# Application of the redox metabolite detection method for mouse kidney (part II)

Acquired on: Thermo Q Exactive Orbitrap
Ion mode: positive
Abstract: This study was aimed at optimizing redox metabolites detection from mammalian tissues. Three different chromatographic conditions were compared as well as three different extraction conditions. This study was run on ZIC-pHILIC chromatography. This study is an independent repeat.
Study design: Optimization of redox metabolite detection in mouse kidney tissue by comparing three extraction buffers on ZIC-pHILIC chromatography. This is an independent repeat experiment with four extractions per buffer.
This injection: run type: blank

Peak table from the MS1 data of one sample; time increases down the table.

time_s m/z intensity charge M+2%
909 155.982 2.5e4 - -
909 221.117 1.9e4 - -
910 200.128 3.3e4 - -
910 164.136 2.2e4 - -
910 173.153 2.1e4 - -
912 184.133 3.0e4 - -
912 175.112 2.9e4 - -
912 158.081 2.1e4 - -
913 145.122 3.2e4 - -
913 204.087 2.8e4 - -
913 203.955 2.7e4 - -
913 193.159 2.4e4 - -
913 91.054 2.2e4 - -
913 187.133 2.1e4 - -
915 274.893 2.8e4 - -
915 111.117 2.2e4 - -
915 260.149 2.1e4 - -
916 236.164 2.8e4 - -
916 130.050 2.7e4 - -
916 166.097 2.1e4 - -
916 204.159 2.1e4 - -
916 465.376 2.1e4 - -
916 278.903 2.0e4 - -
916 218.138 1.9e4 - -
916 275.978 1.7e4 - -
918 499.204 3.3e4 - -
918 210.112 2.7e4 - -
918 204.123 2.3e4 - -
919 330.336 2.7e4 - -
919 379.900 2.3e4 - -
919 237.169 2.2e4 - -
919 208.133 2.1e4 - -
921 121.065 3.4e4 - -
921 167.143 2.0e4 - -
921 216.159 1.9e4 - -
922 183.101 3.3e4 - -
922 122.096 2.8e4 - -
922 122.060 2.6e4 - -
922 177.112 2.5e4 - -
922 245.222 2.3e4 - -
922 424.864 2.2e4 - -
924 251.046 2.5e4 - -
924 539.163 2.4e4 - -
924 269.004 2.2e4 - -
924 288.253 2.2e4 - -
924 131.162 2.1e4 - -
924 155.982 2.0e4 - -
924 200.863 1.8e4 - -
925 413.884 2.8e4 - -
928 145.985 3.4e4 - -
928 280.983 3.0e4 - -
930 556.854 2.2e4 - -
930 201.168 1.8e4 - -
931 164.930 2.7e4 - -
931 391.960 2.5e4 - -
931 213.185 2.3e4 - -
931 332.185 1.8e4 - -
933 184.133 2.9e4 - -
933 332.999 2.8e4 - -
933 242.914 2.7e4 - -
933 184.144 2.6e4 - -
933 352.909 2.4e4 - -
933 275.978 2.2e4 - -
933 292.908 2.1e4 - -
933 344.227 2.0e4 - -
933 238.143 1.9e4 - -
933 448.290 1.9e4 - -
934 158.986 2.3e4 - -
934 326.146 2.1e4 - -
934 241.190 2.1e4 - -
936 131.085 2.7e4 - -
936 173.165 2.5e4 - -
936 124.041 2.5e4 - -
936 211.107 2.3e4 - -
936 70.065 2.2e4 - -
936 198.149 1.9e4 - -
937 263.910 3.0e4 - -
937 117.102 2.6e4 - -
937 202.933 2.5e4 - -
937 112.095 2.4e4 - -
937 195.974 2.1e4 - -
937 171.959 1.8e4 - -
939 262.866 2.8e4 - -
939 121.040 2.4e4 - -
939 145.133 2.2e4 - -
940 145.122 2.4e4 - -
942 74.099 3.1e4 - -
942 107.070 2.9e4 - -
942 111.117 2.3e4 - -
943 209.165 2.6e4 - -
943 121.101 2.6e4 - -
943 125.060 2.3e4 - -
943 354.285 1.9e4 - -
945 173.153 2.2e4 - -
948 122.096 2.7e4 - -
948 338.908 2.6e4 - -
948 390.877 2.2e4 - -
948 326.146 2.0e4 - -
948 493.349 2.0e4 - -
948 275.175 1.7e4 - -
949 229.235 3.3e4 - -
949 173.117 3.1e4 - -
949 122.060 2.6e4 - -
949 198.160 2.5e4 - -
949 172.958 2.5e4 - -
949 219.971 2.3e4 - -
949 362.208 2.2e4 - -
949 760.218 2.1e4 - -
949 131.118 2.0e4 - -
949 221.931 2.0e4 - -
949 126.066 2.0e4 - -
949 419.892 1.9e4 - -
951 140.107 2.9e4 - -
951 556.854 2.4e4 - -
951 195.088 2.2e4 - -
951 347.966 2.2e4 - -
954 202.144 2.9e4 - -
954 224.164 2.4e4 - -
954 174.149 1.9e4 - -
954 247.226 1.9e4 - -
955 124.041 3.0e4 - -
955 211.107 2.6e4 - -
955 305.251 2.4e4 - -
955 260.149 2.3e4 - -
957 612.182 3.2e4 - -
957 304.936 3.0e4 - -
957 256.165 2.4e4 - -
957 372.858 2.3e4 - -
957 535.264 2.3e4 - -
958 187.133 2.7e4 - -
958 257.247 2.5e4 - -
958 74.060 2.4e4 - -
958 204.123 2.3e4 - -
958 238.143 2.3e4 - -
958 242.914 2.3e4 - -
960 121.966 3.0e4 - -
960 154.122 2.7e4 - -
960 172.958 2.5e4 - -
960 203.955 2.4e4 - -
961 174.112 2.9e4 - -
961 193.122 2.5e4 - -
961 448.349 1.8e4 - -
961 213.215 1.7e4 - -
963 145.122 3.2e4 - -
963 98.096 3.2e4 - -
963 352.909 2.6e4 - -
963 204.087 2.2e4 - -
963 136.076 2.2e4 - -
963 303.902 2.2e4 - -
964 153.138 2.7e4 - -
964 243.206 2.6e4 - -
964 313.175 2.5e4 - -
964 532.384 1.8e4 - -
966 445.119 2.1e4 - -
969 332.185 2.5e4 - -
969 210.185 2.4e4 - -
969 155.982 2.2e4 - -
969 91.054 2.2e4 - -
969 191.111 2.1e4 - -
969 117.066 2.1e4 - -
969 283.165 2.0e4 - -
969 164.136 2.0e4 - -
969 121.040 1.9e4 - -
970 158.137 2.3e4 - -
972 235.205 2.5e4 - -
972 332.162 2.5e4 - -
972 263.910 2.5e4 - -
972 224.185 2.4e4 - -
972 434.832 2.1e4 - -
972 129.102 2.0e4 - -
972 234.951 1.9e4 - -
973 124.041 2.5e4 - -
973 251.164 2.0e4 - -
973 144.102 1.9e4 - -
975 456.816 3.2e4 - -
975 258.856 2.6e4 - -
975 173.165 2.6e4 - -
975 214.099 2.2e4 - -
976 123.080 2.6e4 - -
976 221.117 2.5e4 - -
976 173.153 2.4e4 - -
976 539.163 2.4e4 - -
976 204.159 2.2e4 - -
978 268.103 3.1e4 - -
978 339.131 2.7e4 - -
978 174.947 2.5e4 - -
981 274.893 3.0e4 - -
981 125.038 2.8e4 - -
981 376.900 2.8e4 - -
981 344.227 2.5e4 - -
981 245.222 2.5e4 - -
981 198.160 2.3e4 - -
981 199.133 2.2e4 - -
981 195.088 2.2e4 - -
981 112.112 2.2e4 - -
981 199.997 2.0e4 - -
981 164.092 1.9e4 - -
981 203.955 1.9e4 - -
985 460.822 2.2e4 - -
987 209.165 2.8e4 - -
987 359.196 2.6e4 - -
987 217.107 2.6e4 - -
987 312.944 2.4e4 - -
987 448.350 1.7e4 - -
988 314.146 2.5e4 - -
988 372.857 2.4e4 - -
988 202.144 2.3e4 - -
988 321.913 2.2e4 - -
988 305.251 2.2e4 - -
990 153.138 2.5e4 - -
990 282.932 2.1e4 - -
990 439.220 2.0e4 - -
991 405.300 3.0e4 - -
991 243.206 2.2e4 - -
991 424.864 1.9e4 - -
993 131.085 2.9e4 - -
993 338.908 2.7e4 - -
993 236.164 2.5e4 - -
993 492.404 2.4e4 - -
993 125.060 2.2e4 - -
994 112.095 2.8e4 - -
994 237.169 2.5e4 - -
994 430.887 2.2e4 - -
994 164.136 1.9e4 - -
995 538.839 2.8e4 - -
997 223.169 2.0e4 - -
998 230.139 3.2e4 - -
998 362.207 2.7e4 - -
998 169.170 2.4e4 - -
998 229.216 2.2e4 - -
998 160.133 2.1e4 - -
998 251.046 2.0e4 - -
998 444.847 2.0e4 - -
1000 217.107 2.5e4 - -
1000 150.027 2.3e4 - -
1000 202.933 2.0e4 - -
1001 332.005 3.0e4 - -
1001 313.175 2.9e4 - -
1001 214.099 2.2e4 - -
1003 419.915 2.3e4 - -
1003 445.119 2.3e4 - -
1003 203.955 2.0e4 - -
1003 290.853 1.9e4 - -
1003 496.870 1.9e4 - -
1004 169.086 3.0e4 - -
1004 347.981 2.9e4 - -
1004 247.166 2.5e4 - -
1004 535.265 2.4e4 - -
1004 172.958 2.4e4 - -
1004 127.086 2.0e4 - -
1006 171.959 2.1e4 - -
1006 221.074 2.1e4 - -
1006 195.138 1.9e4 - -
1006 131.118 1.9e4 - -
1007 196.105 2.9e4 - -
1007 260.149 2.6e4 - -
1007 241.191 2.5e4 - -
1007 155.982 2.4e4 - -
1007 492.404 1.9e4 - -
1009 496.810 2.9e4 - -
1009 434.832 2.6e4 - -
1010 556.854 2.8e4 - -
1010 145.122 2.4e4 - -
1010 332.331 2.3e4 - -
1012 430.887 2.5e4 - -
1012 438.884 2.4e4 - -
1012 367.911 2.2e4 - -
1012 251.046 2.0e4 - -
1013 371.315 2.9e4 - -
1013 175.119 2.5e4 - -
1013 154.122 2.4e4 - -
1013 213.185 2.3e4 - -
1015 406.887 2.6e4 - -
1015 126.091 2.5e4 - -
1015 343.295 2.1e4 - -
1015 238.143 2.0e4 - -
1016 353.934 2.9e4 - -
1016 204.123 2.4e4 - -
1016 198.160 2.2e4 - -
1016 123.044 1.9e4 - -
1018 539.162 2.0e4 - -
1021 137.096 2.5e4 - -
1022 237.169 2.6e4 - -
1022 435.176 2.2e4 - -
1022 173.128 2.1e4 - -
1022 202.933 2.0e4 - -
1024 256.165 2.9e4 - -
1024 70.065 2.8e4 - -
1024 245.222 2.5e4 - -
1024 312.228 2.4e4 - -
1024 124.040 2.1e4 - -
1024 535.264 2.0e4 - -
1024 437.898 1.9e4 - -
1025 174.985 2.2e4 - -
1025 127.086 2.0e4 - -
1025 145.019 1.8e4 - -
1027 202.144 3.0e4 - -
1027 243.206 2.4e4 - -
1028 158.137 3.3e4 - -
1028 332.162 3.3e4 - -
1028 144.102 2.6e4 - -
1028 297.948 2.4e4 - -
1028 208.133 2.3e4 - -
1028 131.118 1.8e4 - -
1030 283.165 2.7e4 - -
1030 455.910 2.6e4 - -
1030 199.123 2.5e4 - -
1030 225.148 2.2e4 - -
1030 173.153 1.8e4 - -
1031 374.856 2.9e4 - -
1031 193.158 2.5e4 - -
1031 444.846 2.4e4 - -
1031 169.170 2.3e4 - -
1031 380.241 2.0e4 - -
1031 394.839 2.0e4 - -
1031 240.884 1.8e4 - -
1033 257.247 2.7e4 - -
1033 121.040 2.3e4 - -
1033 438.884 1.9e4 - -
1034 496.870 2.1e4 - -
1034 175.119 2.1e4 - -
1036 173.128 2.5e4 - -
1036 173.165 2.4e4 - -
1036 304.936 2.3e4 - -
1036 122.096 2.3e4 - -
1037 536.862 2.2e4 - -
1037 343.295 2.2e4 - -
1037 124.041 2.0e4 - -
1037 211.107 1.8e4 - -
1039 189.123 2.3e4 - -
1039 262.165 2.3e4 - -
1039 112.112 2.2e4 - -
1039 184.144 2.2e4 - -
1039 415.916 2.1e4 - -
1039 173.017 2.0e4 - -
1040 234.134 2.8e4 - -
1040 403.937 2.3e4 - -
1040 344.227 2.2e4 - -
1040 275.943 2.0e4 - -
1040 155.070 2.0e4 - -
1042 312.899 3.0e4 - -
1042 111.117 2.6e4 - -
1042 126.091 2.6e4 - -
1042 334.910 2.5e4 - -
1042 123.080 2.0e4 - -
1043 685.202 3.0e4 - -
1043 128.070 2.5e4 - -
1043 171.959 2.4e4 - -
1043 235.964 2.4e4 - -
1043 125.037 2.3e4 - -
1043 187.133 2.3e4 - -
1043 217.107 2.3e4 - -
1045 195.088 3.2e4 - -
1045 499.204 2.8e4 - -
1045 360.902 2.6e4 - -
1045 160.133 2.4e4 - -
1045 91.054 2.4e4 - -
1045 318.938 2.3e4 - -
1045 218.138 2.3e4 - -
1045 222.946 2.0e4 - -
1046 413.884 3.3e4 - -
1046 199.123 2.8e4 - -
1046 236.164 2.7e4 - -
1046 453.874 2.6e4 - -
1046 245.222 2.0e4 - -
1048 174.985 3.1e4 - -
1049 335.944 3.0e4 - -
1049 313.175 2.4e4 - -
1049 235.205 2.4e4 - -
1049 131.085 2.3e4 - -
1049 145.019 2.1e4 - -
1049 439.220 2.0e4 - -
1051 556.854 3.1e4 - -
1051 173.117 2.7e4 - -
1051 217.191 2.6e4 - -
1051 184.133 2.4e4 - -
1051 377.934 2.3e4 - -
1051 759.222 2.3e4 - -
1052 347.966 3.2e4 - -
1052 396.915 3.2e4 - -
1052 159.065 2.0e4 - -
1054 284.867 2.8e4 - -
1054 247.166 2.8e4 - -
1054 257.247 2.8e4 - -
1054 263.910 2.6e4 - -
1054 686.200 2.4e4 - -
1057 189.123 3.0e4 - -
1057 112.095 2.9e4 - -
1057 415.916 2.8e4 - -
1057 405.299 2.5e4 - -
1057 173.017 2.3e4 - -
1057 298.922 2.1e4 - -
1057 536.862 2.0e4 - -
1058 338.908 3.0e4 - -
1058 312.944 2.6e4 - -
1058 182.940 2.5e4 - -
1058 224.164 2.3e4 - -
1058 91.054 2.2e4 - -
1058 125.038 1.9e4 - -
1060 173.128 2.3e4 - -
